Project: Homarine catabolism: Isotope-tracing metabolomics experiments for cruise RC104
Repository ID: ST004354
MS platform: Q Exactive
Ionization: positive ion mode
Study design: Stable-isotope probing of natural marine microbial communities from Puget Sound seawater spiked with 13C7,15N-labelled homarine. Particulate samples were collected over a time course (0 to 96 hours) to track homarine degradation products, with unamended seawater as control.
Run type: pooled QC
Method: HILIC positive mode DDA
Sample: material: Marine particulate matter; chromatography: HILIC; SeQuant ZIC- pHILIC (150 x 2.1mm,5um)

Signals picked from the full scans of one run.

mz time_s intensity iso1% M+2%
176.0656 443 8.3e3 - -
162.0759 444 1.5e4 - -
95.0494 444 1.3e4 - -
269.1129 444 1.0e4 - -
134.1084 444 9.1e3 - -
60.0580 444 8.7e3 - -
232.1289 444 8.5e3 - -
242.2223 446 3.2e4 - -
133.0989 446 2.0e4 - -
168.9458 446 9.5e3 - -
311.1403 446 9.5e3 - -
226.1071 447 1.2e4 - -
115.0606 447 1.0e4 - -
84.0579 448 3.9e4 - -
113.0477 448 2.2e4 - -
187.1075 448 1.7e4 - -
141.1133 448 1.7e4 - -
168.0653 448 1.5e4 - -
116.0578 448 1.1e4 - -
119.0833 450 4.7e4 - -
94.5458 450 3.2e4 - -
144.0654 450 1.1e4 - -
71.0691 450 7.8e3 - -
137.0265 451 1.3e4 - -
206.0249 451 9.4e3 - -
134.0324 453 1.4e4 - -
227.1751 453 1.3e4 - -
195.1223 453 1.1e4 - -
176.0858 453 1.0e4 - -
124.0039 453 9.6e3 - -
222.1122 453 8.8e3 - -
244.1111 453 8.1e3 - -
158.0962 453 7.6e3 - -
213.0943 454 1.4e4 - -
193.1544 454 1.4e4 - -
82.5376 454 9.2e3 - -
312.2291 454 8.5e3 - -
148.9878 454 8.1e3 - -
151.0351 455 1.8e4 - -
155.1177 455 9.5e3 - -
84.0813 455 9.1e3 - -
194.0456 457 2.3e4 - -
356.1909 457 1.3e4 - -
101.0712 457 1.2e4 - -
96.0447 457 8.9e3 - -
231.0281 458 3.6e4 - -
192.1228 458 2.3e4 - -
260.1504 458 1.9e4 - -
229.9941 458 1.8e4 - -
133.0986 458 1.1e4 - -
213.1231 458 9.4e3 - -
262.1645 458 8.4e3 - -
122.5472 459 4.1e4 - -
130.0498 459 3.6e4 - -
211.9961 459 1.2e4 - -
275.0984 459 1.1e4 - -
153.0505 459 1.1e4 - -
73.0766 459 9.9e3 - -
96.0641 459 9.5e3 - -
217.1214 459 9.4e3 - -
156.1494 459 8.5e3 - -
189.1232 461 3.7e4 - -
190.0894 461 3.0e4 - -
73.5323 461 1.8e4 - -
60.0579 461 1.5e4 - -
158.9860 461 1.4e4 - -
197.1283 461 1.1e4 - -
107.0898 461 9.7e3 - -
342.0258 461 7.9e3 - -
257.1526 462 5.2e4 - -
244.1177 462 1.3e4 - -
164.9812 462 1.2e4 - -
217.0886 462 1.1e4 - -
233.0380 462 1.1e4 - -
111.0442 465 3.1e4 - -
176.1279 465 1.8e4 - -
95.0859 465 1.3e4 - -
148.0425 466 1.8e4 - -
324.2164 466 1.3e4 - -
88.1125 467 2.5e4 - -
211.1075 467 2.5e4 - -
83.0560 467 2.4e4 - -
244.2632 467 2.2e4 - -
274.0565 467 1.8e4 - -
329.2794 467 1.7e4 - -
207.0589 467 1.6e4 - -
182.1174 467 1.2e4 - -
118.0508 468 3.8e4 - -
101.1076 468 1.7e4 - -
257.1491 468 1.6e4 - -
104.0531 468 1.5e4 - -
133.0316 469 5.0e4 - -
86.0799 469 1.5e4 - -
78.9562 471 2.7e4 - -
279.1585 471 2.1e4 - -
95.0494 472 2.0e4 - -
162.9842 472 1.6e4 - -
84.0579 473 4.1e4 - -
158.1650 473 3.7e4 - -
102.0552 473 2.9e4 - -
191.1388 473 2.9e4 - -
199.0926 473 2.4e4 - -
60.0580 474 2.8e4 - -
166.0496 474 2.5e4 - -
103.0869 474 1.9e4 - -
74.0606 474 1.5e4 - -
223.0963 476 1.5e4 - -
124.1001 477 5.0e4 - -
62.9824 477 4.9e4 - -
118.1076 477 3.3e4 - -
118.1129 477 2.9e4 - -
290.2683 477 1.7e4 - -
384.4022 477 1.7e4 - -
118.1048 478 3.6e4 - -
260.1505 478 3.1e4 - -
171.0277 478 2.3e4 - -
274.0566 478 2.1e4 - -
104.1072 478 1.8e4 - -
165.0636 478 1.6e4 - -
213.0944 478 1.6e4 - -
84.0578 479 4.8e4 - -
186.9438 479 4.3e4 - -
137.9837 479 2.6e4 - -
90.0666 479 2.5e4 - -
256.2631 479 1.3e4 - -
164.0565 480 3.3e4 - -
71.0691 480 1.3e4 - -
83.0657 482 2.4e4 - -
290.0855 482 2.2e4 - -
203.1389 482 1.9e4 - -
256.1652 482 1.4e4 - -
98.0716 482 1.2e4 - -
197.1283 482 1.1e4 - -
324.2165 482 1.0e4 - -
166.1072 483 4.6e4 - -
120.9722 483 4.2e4 - -
206.0964 483 3.0e4 - -
231.1336 483 2.9e4 - -
384.3578 483 1.8e4 - -
141.1133 483 1.6e4 - -
121.0941 483 1.3e4 - -
244.2631 483 8.9e3 - -
84.0579 485 4.1e4 - -
256.1288 485 3.3e4 - -
96.0448 485 2.3e4 - -
196.0801 485 1.5e4 - -
203.9555 485 1.1e4 - -
396.3941 485 9.6e3 - -
137.9801 485 7.9e3 - -
314.1454 486 4.9e4 - -
291.0694 486 3.6e4 - -
176.0916 486 3.3e4 - -
275.0906 486 3.1e4 - -
163.0327 486 3.0e4 - -
224.1642 486 1.1e4 - -
112.0996 486 9.6e3 - -
392.2869 486 8.6e3 - -
197.0083 487 2.7e4 - -
119.0603 487 2.6e4 - -
123.0488 487 1.4e4 - -
307.0435 487 1.1e4 - -
202.9213 487 9.9e3 - -
208.0930 487 9.3e3 - -
125.1073 489 4.5e4 - -
156.9905 489 3.9e4 - -
107.9670 489 2.8e4 - -
209.0517 489 2.8e4 - -
182.0811 489 1.9e4 - -
286.2120 489 1.5e4 - -
492.3229 489 1.5e4 - -
154.0861 489 1.4e4 - -
226.1798 489 1.2e4 - -
315.3001 489 1.1e4 - -
117.1024 489 9.9e3 - -
102.0665 489 9.3e3 - -
193.1334 490 1.0e4 - -
188.1279 490 9.4e3 - -
187.1262 490 8.4e3 - -
244.1904 491 9.4e3 - -
428.2748 491 8.6e3 - -
195.9741 491 8.2e3 - -
225.0204 491 7.9e3 - -
188.0704 493 2.7e4 - -
185.0769 493 1.3e4 - -
112.0871 493 9.7e3 - -
216.0946 493 8.8e3 - -
88.1125 493 8.5e3 - -
205.0969 494 4.1e4 - -
191.1024 494 1.1e4 - -
182.0314 494 1.1e4 - -
60.0580 496 1.3e4 - -
153.0505 496 1.2e4 - -
258.1445 496 1.1e4 - -
313.1429 496 8.1e3 - -
126.8952 497 3.7e4 - -
147.9730 497 1.8e4 - -
165.0638 497 1.4e4 - -
226.1070 497 1.1e4 - -
167.9216 497 1.1e4 - -
99.0920 497 8.9e3 - -
